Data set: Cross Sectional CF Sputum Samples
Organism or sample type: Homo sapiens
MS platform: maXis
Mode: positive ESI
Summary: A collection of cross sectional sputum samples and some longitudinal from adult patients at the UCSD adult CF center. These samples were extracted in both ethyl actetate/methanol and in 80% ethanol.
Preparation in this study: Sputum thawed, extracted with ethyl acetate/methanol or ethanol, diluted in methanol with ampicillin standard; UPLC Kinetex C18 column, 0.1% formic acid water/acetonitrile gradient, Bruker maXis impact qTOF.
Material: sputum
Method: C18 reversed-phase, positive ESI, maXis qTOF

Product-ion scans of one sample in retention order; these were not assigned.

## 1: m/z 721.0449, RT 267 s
129.102 100
159.090 29
215.136 41
229.157 32
302.151 35
443.255 34
460.234 33
488.227 51
589.276 30
717.413 35

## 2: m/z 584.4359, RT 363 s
109.109 16
129.103 71
170.120 16
186.122 47
211.207 22
260.195 23
317.221 25
437.191 100
438.198 53
584.442 28

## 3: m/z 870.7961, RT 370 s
276.167 15
316.167 16
437.198 21
453.166 100
454.172 41
455.167 18
457.235 15
590.272 18
703.360 19
718.419 18

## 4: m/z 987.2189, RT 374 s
147.080 20
261.151 11
341.146 17
358.171 100
359.174 38
439.198 9
471.255 15
514.282 9
516.306 10
575.282 9

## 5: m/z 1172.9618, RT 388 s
104.109 16
212.095 15
358.170 100
359.156 33
359.178 20
438.200 14
471.250 47
520.343 18
542.317 26
567.313 14

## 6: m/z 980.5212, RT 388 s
337.275 23
460.268 22
478.294 23
484.283 19
502.292 48
507.247 22
520.346 22
542.326 38
566.322 100
567.327 67

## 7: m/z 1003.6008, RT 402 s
339.288 100
340.293 26
341.295 10
480.307 45
481.309 12
496.339 56
497.344 19
497.393 10
518.324 35
519.326 21

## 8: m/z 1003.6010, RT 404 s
104.105 24
339.288 100
340.290 33
480.307 68
496.337 99
497.339 45
518.321 79
519.324 42
520.334 26
522.355 26

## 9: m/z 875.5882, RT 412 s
184.078 12
266.282 11
284.296 23
421.280 10
438.297 100
439.299 13
445.261 11
485.253 11
504.338 11
544.335 30

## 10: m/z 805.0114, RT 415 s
104.105 21
184.075 31
418.302 11
504.342 22
505.344 11
522.353 14
541.321 13
544.336 100
545.335 31
546.341 13

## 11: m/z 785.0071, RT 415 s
104.103 29
117.108 17
141.827 16
184.071 72
462.295 17
480.351 22
504.342 41
505.347 18
544.334 100
545.340 57

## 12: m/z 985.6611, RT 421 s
434.951 10
480.338 11
502.318 11
503.332 9
522.354 100
523.355 28
524.269 15
524.357 13
530.366 22
922.075 10

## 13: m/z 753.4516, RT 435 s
184.075 14
337.269 13
361.271 16
383.274 13
389.353 15
471.295 10
489.342 13
570.519 10
682.414 30
753.456 100

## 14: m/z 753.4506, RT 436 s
105.071 17
146.981 17
184.071 17
185.072 19
337.274 18
339.284 21
363.297 16
461.180 16
489.331 17
753.451 100

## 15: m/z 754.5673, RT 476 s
119.085 18
184.071 100
189.164 17
337.268 22
362.271 15
377.262 28
392.289 20
401.264 52
402.270 27
466.317 17

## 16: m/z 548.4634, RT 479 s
87.048 14
200.045 13
219.173 49
220.178 19
259.309 15
270.279 100
271.277 15
288.288 12
493.453 15
548.467 57

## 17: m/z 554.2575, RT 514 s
148.018 21
223.170 19
313.360 25
401.189 18
419.182 52
420.183 20
497.278 22
498.288 18
551.460 18
554.258 100

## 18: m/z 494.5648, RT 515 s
141.068 11
158.085 10
163.108 10
282.275 10
307.113 16
308.111 13
363.169 24
364.175 12
480.107 11
494.562 100

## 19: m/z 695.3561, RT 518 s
127.875 11
135.004 11
184.073 100
185.080 13
189.217 13
264.267 15
335.154 14
379.291 12
637.293 13
692.541 17

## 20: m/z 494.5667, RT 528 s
89.060 8
137.137 7
140.072 9
246.196 7
262.144 7
307.096 8
361.215 6
410.315 7
479.394 6
494.566 100

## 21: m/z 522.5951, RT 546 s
104.104 15
133.061 14
140.063 18
242.281 14
248.134 16
270.320 21
306.202 15
487.415 16
520.589 17
522.597 100

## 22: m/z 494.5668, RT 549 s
133.089 7
151.106 7
177.096 6
184.883 10
236.169 6
240.268 6
259.243 5
319.229 6
332.187 5
494.566 100

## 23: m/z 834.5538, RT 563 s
89.059 15
120.969 14
147.988 15
184.073 100
185.075 23
229.981 14
576.523 15
653.536 19
767.576 14
772.523 27

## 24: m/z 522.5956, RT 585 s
135.006 8
135.124 8
178.195 9
203.090 8
339.282 7
384.871 8
416.276 8
428.047 9
520.579 10
522.595 100

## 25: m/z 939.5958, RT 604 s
471.239 12
527.295 16
528.300 19
582.255 14
732.420 16
751.417 14
758.556 13
795.520 14
809.690 14
939.606 100

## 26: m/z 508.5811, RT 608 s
134.074 6
138.049 6
155.142 6
183.063 6
253.115 6
282.282 9
319.161 5
337.227 6
352.310 6
508.580 100

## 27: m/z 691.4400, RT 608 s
158.020 15
184.069 24
187.074 20
251.093 17
270.102 15
271.103 13
325.169 15
631.417 28
688.471 23
691.434 100

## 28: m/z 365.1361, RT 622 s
87.018 64
162.087 100
175.125 78
184.980 65
217.130 62
265.236 67
269.247 77
281.107 75
309.147 83
311.971 67

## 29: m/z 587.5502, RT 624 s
158.966 15
177.074 15
217.160 16
246.136 12
298.271 13
377.203 16
392.088 15
457.343 17
486.445 13
587.544 100

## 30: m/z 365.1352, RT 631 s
162.999 80
194.010 74
200.969 100
217.086 79
225.105 81
225.186 89
237.047 90
249.152 91
259.887 79
263.873 71

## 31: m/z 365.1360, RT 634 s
87.981 100
115.010 77
158.961 63
184.186 71
190.038 69
197.062 67
240.126 57
270.890 63
325.360 60
363.243 72

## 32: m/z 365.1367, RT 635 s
80.947 63
90.980 74
108.045 81
147.117 89
150.108 89
184.891 74
210.131 60
240.108 69
248.196 64
289.194 100

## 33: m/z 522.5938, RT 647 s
90.979 7
168.068 7
170.059 7
176.155 9
195.064 8
217.200 7
270.282 7
270.313 13
326.336 9
522.592 100

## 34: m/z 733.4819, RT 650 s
155.023 19
183.792 19
184.072 100
226.945 30
292.697 18
340.295 21
360.754 19
621.344 25
731.554 20
733.489 56

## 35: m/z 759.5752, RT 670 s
146.193 11
146.983 16
184.073 54
185.080 13
253.063 16
273.199 11
309.134 11
405.954 11
697.479 13
759.571 100

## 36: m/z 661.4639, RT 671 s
194.986 16
225.074 31
226.076 21
233.034 30
254.829 17
377.188 22
549.345 31
550.339 19
658.494 25
661.464 100

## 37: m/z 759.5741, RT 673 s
184.071 100
207.071 13
226.950 21
253.070 34
267.109 13
423.241 14
619.604 13
647.461 14
648.456 14
759.574 100

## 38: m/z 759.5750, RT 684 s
87.978 12
118.091 12
138.905 12
184.070 51
483.839 12
503.199 12
647.449 26
756.533 13
757.550 23
759.575 100

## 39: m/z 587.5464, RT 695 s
104.008 18
140.901 15
189.161 17
192.851 15
283.824 18
297.981 14
334.803 16
362.185 23
474.302 24
587.546 100

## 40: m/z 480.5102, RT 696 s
95.087 16
158.963 25
162.051 24
200.038 17
208.956 18
216.922 23
228.241 16
279.078 18
338.105 18
480.507 100

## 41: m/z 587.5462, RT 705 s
90.975 7
104.012 7
109.078 6
111.043 6
167.011 7
186.994 6
265.243 6
294.154 7
373.213 6
587.547 100

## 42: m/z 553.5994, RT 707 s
90.981 14
161.930 14
171.995 14
277.281 15
292.962 15
426.264 14
508.543 100
509.549 29
550.634 18
551.633 26

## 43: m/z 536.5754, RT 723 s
162.052 18
169.067 16
216.919 16
233.023 27
281.296 54
282.216 17
282.278 100
299.306 50
300.310 28
536.578 59

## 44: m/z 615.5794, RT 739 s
162.051 16
167.053 22
168.036 18
176.072 16
216.919 38
227.197 24
286.999 25
312.983 16
364.011 16
615.578 100

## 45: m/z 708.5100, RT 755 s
135.003 16
495.264 58
496.265 20
551.325 100
551.396 13
552.328 40
607.386 95
608.396 27
663.457 71
664.453 24

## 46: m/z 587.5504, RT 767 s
90.975 16
135.004 14
158.963 21
216.924 14
218.918 18
223.882 13
226.951 28
227.060 15
403.004 13
587.547 100

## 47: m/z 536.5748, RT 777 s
80.945 14
162.998 25
216.923 35
218.915 19
282.281 19
299.305 39
323.001 17
400.831 21
524.886 15
536.578 100

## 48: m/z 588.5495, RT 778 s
135.003 43
158.966 46
162.999 38
216.922 77
285.011 28
336.873 52
354.891 30
366.927 28
479.877 31
588.551 100

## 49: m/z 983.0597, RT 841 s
511.718 10
676.740 13
699.638 10
817.663 14
832.963 13
918.942 10
922.002 100
922.156 16
923.007 15
924.032 10
